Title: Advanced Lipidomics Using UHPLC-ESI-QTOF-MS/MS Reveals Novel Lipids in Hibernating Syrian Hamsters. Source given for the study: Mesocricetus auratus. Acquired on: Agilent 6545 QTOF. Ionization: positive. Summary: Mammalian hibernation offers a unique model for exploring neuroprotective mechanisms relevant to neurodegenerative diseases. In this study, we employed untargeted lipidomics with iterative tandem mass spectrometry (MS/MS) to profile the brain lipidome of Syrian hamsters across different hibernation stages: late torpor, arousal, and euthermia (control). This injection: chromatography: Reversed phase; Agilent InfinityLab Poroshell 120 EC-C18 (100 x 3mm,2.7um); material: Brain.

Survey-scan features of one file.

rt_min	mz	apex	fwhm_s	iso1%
0.13	377.3272	2.6e2	6	-
0.18	211.1426	2.9e2	4	-
0.20	206.9138	3.8e2	4	-
0.21	184.1696	4.2e2	16	-
0.21	238.0925	3.2e2	11	-
0.21	403.3609	3.1e2	6	-
0.24	162.1117	3.7e2	15	-
0.24	644.4931	2.6e2	4	-
0.27	380.3369	3.8e2	8	-
0.27	309.2263	3.7e2	8	-
0.27	157.1696	4.2e2	16	-
0.27	152.1062	3.6e2	4	-
0.28	230.9565	2.9e2	7	-
0.30	103.1310	4.7e2	32	-
0.30	262.9802	3.2e2	4	-
0.31	130.0858	3.2e2	7	-
0.31	112.0954	3.1e2	5	-
0.31	206.9153	2.9e2	5	-
0.31	124.1121	4.3e2	10	-
0.37	238.0928	4.2e2	12	-
0.37	465.3610	4.1e2	21	-
0.38	262.9802	2.9e2	3	-
0.38	443.3404	2.8e2	8	-
0.38	228.1784	5.2e2	32	-
0.41	176.1389	4.2e2	16	-
0.41	286.2316	4.1e2	20	-
0.44	316.2334	3.4e2	3	-
0.45	188.9685	4.3e2	14	-
0.45	324.2287	3.1e2	5	-
0.47	132.1023	4.0e2	10	-
0.47	124.0244	3.7e2	6	-
0.48	287.2074	3.9e2	12	-
0.48	157.1699	3.2e2	6	-
0.51	101.1071	3.5e2	6	-
0.51	496.4198	3.8e2	13	-
0.51	252.1587	3.1e2	10	-
0.54	540.4468	4.8e2	16	-
0.54	206.9158	3.0e2	7	-
0.55	226.1335	5.5e2	19	-
0.57	380.3375	3.9e2	10	-
